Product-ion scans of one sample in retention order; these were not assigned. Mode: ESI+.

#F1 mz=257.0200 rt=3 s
107.0426:4 111.0892:100 115.9788:6 140.0678:20 189.0316:22 209.0714:5

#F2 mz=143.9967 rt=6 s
84.9598:100 97.0076:5 102.9482:5 102.9702:17 120.0236:22 120.9805:6 121.9663:5 122.0191:28

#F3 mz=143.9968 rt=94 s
84.9597:100 97.0077:9 102.9701:18 117.0697:4 120.0235:22 120.9807:5 122.0193:26

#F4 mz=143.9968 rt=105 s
78.9971:2 84.9598:100 97.0076:8 102.9702:19 120.0235:24 120.9807:6 121.9660:4 122.0192:27

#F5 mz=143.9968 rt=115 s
78.9974:2 84.9598:100 97.0077:10 102.9701:19 120.0235:32 120.9807:6 121.9661:5 122.0192:33

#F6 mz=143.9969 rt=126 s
84.9597:100 97.0075:9 102.9701:20 120.0236:31 120.9809:6 121.9662:5 122.0192:33

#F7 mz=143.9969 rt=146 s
84.9598:100 97.0076:12 102.0133:2 102.9701:17 120.0235:33 120.9810:8 121.9666:8 122.0192:42

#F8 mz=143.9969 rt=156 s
78.9972:2 84.9598:100 97.0076:13 102.0132:3 102.9701:20 120.0234:39 120.9808:6 121.9662:8 122.0191:39

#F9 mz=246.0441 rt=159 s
70.0655:4 73.9674:4 84.0816:6 86.0969:16 170.9598:5 205.0177:18 217.8655:5 223.0273:100 241.0381:52

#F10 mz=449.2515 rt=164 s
52.0427:2 55.0212:2 70.0657:2 93.1317:2 115.1378:2 196.2235:3 218.1386:2 254.7670:3 380.8627:3 431.2393:11 449.2510:100

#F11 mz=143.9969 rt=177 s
60.9582:4 78.9975:3 84.9597:100 86.0967:3 97.0076:18 102.0137:3 102.9701:19 117.0703:2 120.0235:47 120.9809:3 121.9662:12 122.0192:58 129.0701:3

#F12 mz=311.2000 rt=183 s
54.9160:4 107.0850:6 120.0807:6 142.1552:5 157.1020:5 159.1154:7 212.1490:6 239.1794:11 247.0783:6 265.1954:8 265.2491:7 293.1916:6 311.2004:100

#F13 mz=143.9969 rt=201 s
60.9581:8 62.9294:3 78.9974:3 79.0180:7 84.9598:100 97.0077:17 102.0130:4 102.9703:16 117.0697:3 120.0235:44 120.9808:6 121.9663:15 122.0192:69

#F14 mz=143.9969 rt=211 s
56.9651:2 60.9580:9 62.9294:3 78.9973:2 79.0180:7 84.9598:100 97.0075:19 102.0130:3 102.9703:15 120.0235:52 120.9809:3 121.9660:21 122.0191:74

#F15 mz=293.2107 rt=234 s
71.0858:12 81.0700:8 93.0697:12 95.0488:17 95.0858:11 105.0701:8 151.1116:100 168.1019:26 177.1273:13 223.1320:9 248.2708:7 250.9300:8 275.2007:30 293.2087:53

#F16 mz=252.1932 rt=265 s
50.0489:4 73.0487:5 104.8540:5 118.8784:5 134.1083:6 252.1935:100

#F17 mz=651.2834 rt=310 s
165.8920:8 180.1016:68 315.2722:8 333.1270:7 334.0132:9 347.1036:10 359.1065:10 365.1161:100 366.1216:10 415.4733:7

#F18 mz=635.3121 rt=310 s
180.1011:4 224.0597:17 242.0670:4 254.0698:6 331.1329:7 349.1430:100 350.1462:7 367.1543:18 385.1444:6 456.2153:6 505.5570:4 510.2280:17 594.7693:4 601.5239:5

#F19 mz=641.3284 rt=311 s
114.8704:6 212.0662:33 224.0660:100 250.9982:6 315.1667:24 337.1499:68 349.1499:7 384.0322:7

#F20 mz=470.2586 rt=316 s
64.0373:5 83.0040:5 108.8821:5 125.9679:5 159.1176:5 172.1852:5 429.2323:31 447.2419:100 448.2418:10

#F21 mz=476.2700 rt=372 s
57.0705:4 71.0859:3 85.1015:2 95.0856:3 120.9659:21 176.9926:5 195.0029:16 226.0447:2 313.2732:33 314.2791:4 415.2227:21 433.2327:100 434.2352:14 476.2733:22

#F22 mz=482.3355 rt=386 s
60.0814:6 72.9611:5 104.1068:100 199.0916:7 263.9670:7 287.2550:7 340.2955:11 482.3302:47

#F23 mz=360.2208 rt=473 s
127.9955:4 175.0894:3 285.1445:3 319.1944:100 319.2281:4 320.1996:6 337.2043:87 337.2407:4 338.2083:10 344.2173:3 360.2223:3

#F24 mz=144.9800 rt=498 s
62.9294:18 103.9555:13 120.9648:3 121.9661:100 144.9821:5

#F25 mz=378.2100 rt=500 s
70.9581:3 72.9373:8 88.9685:2 90.9476:4 160.9903:2 333.1508:11 335.1662:47 336.1709:5 337.1817:100 338.1833:15 353.1747:3 355.1925:72 356.1964:8 378.2079:5

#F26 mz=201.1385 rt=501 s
160.0854:5 201.1388:100

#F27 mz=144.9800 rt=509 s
62.9294:19 103.9554:11 120.9649:2 121.9660:100 144.9821:4

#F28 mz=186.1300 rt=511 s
53.8937:5 59.9011:4 88.0216:13 120.9648:12 122.9645:39 186.1272:100

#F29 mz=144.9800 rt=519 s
62.9294:19 103.9555:12 121.9661:100 144.9822:4

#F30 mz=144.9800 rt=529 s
62.9294:18 103.9556:12 120.9647:2 121.9661:100 144.9822:4

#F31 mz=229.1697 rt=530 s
228.1752:26 228.2316:20 229.1459:16 229.1696:100

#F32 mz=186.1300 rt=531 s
61.0902:2 66.0604:3 88.0217:14 91.8771:3 103.8861:3 105.0152:3 120.9648:6 122.9643:27 145.9803:5 186.1277:100

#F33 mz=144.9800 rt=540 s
62.9294:20 103.9555:15 120.9650:3 121.9661:100 144.9819:5

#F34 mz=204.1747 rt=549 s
72.9373:8 90.9476:3 112.9663:3 113.9636:100 131.9741:39 148.1120:2 154.9902:10 204.1746:36

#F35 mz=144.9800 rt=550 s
62.9294:19 103.9555:13 120.9648:3 121.9661:100 144.9822:4

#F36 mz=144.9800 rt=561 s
62.9294:20 103.9554:13 120.9649:2 121.9661:100 144.9821:5

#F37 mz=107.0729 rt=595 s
55.3986:5 56.4188:5 72.1511:7 92.2975:6 107.0731:100

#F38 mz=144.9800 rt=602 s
62.9294:15 103.9555:14 121.9661:100 144.9821:5

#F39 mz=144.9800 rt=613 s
62.9294:18 103.9555:11 121.9661:100 144.9828:4

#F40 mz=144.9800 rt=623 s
62.9294:20 103.9556:15 120.9650:2 121.9661:100 144.9817:2

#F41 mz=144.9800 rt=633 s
62.9294:19 103.9557:13 121.9660:100 144.9822:2

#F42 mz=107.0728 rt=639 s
57.4318:7 58.8374:7 63.5853:7 67.3127:7 71.2429:8 107.0731:100

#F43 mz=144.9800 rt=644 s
62.9295:21 103.9555:14 120.9653:2 121.9661:100 144.9822:2

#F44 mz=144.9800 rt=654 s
62.9294:16 103.9555:14 121.9661:100 144.9821:3

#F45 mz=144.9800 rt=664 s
62.9294:18 103.9554:14 121.9662:100 144.9826:4

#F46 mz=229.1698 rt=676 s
64.9803:4 104.9377:4 229.1696:100

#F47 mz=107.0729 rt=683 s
52.7584:9 74.3145:9 88.6300:9 107.0730:100

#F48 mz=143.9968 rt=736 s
62.9294:5 78.9973:3 84.9598:100 97.0077:13 102.9481:4 102.9703:20 103.9555:5 120.0236:41 120.9654:7 120.9808:5 121.9662:45 122.0193:71

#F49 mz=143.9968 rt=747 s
56.9654:3 83.9300:4 84.9377:3 84.9598:100 97.0076:7 102.9482:4 102.9702:19 120.0236:27 120.9650:3 120.9809:6 121.9660:8 122.0192:38 126.9555:4

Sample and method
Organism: Rattus
Acquired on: Q Exactive
Preparation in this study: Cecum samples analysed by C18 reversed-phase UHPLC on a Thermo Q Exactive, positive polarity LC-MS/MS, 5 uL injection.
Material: cecum
Method: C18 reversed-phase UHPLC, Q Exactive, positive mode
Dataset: SEED - Rat Cecum
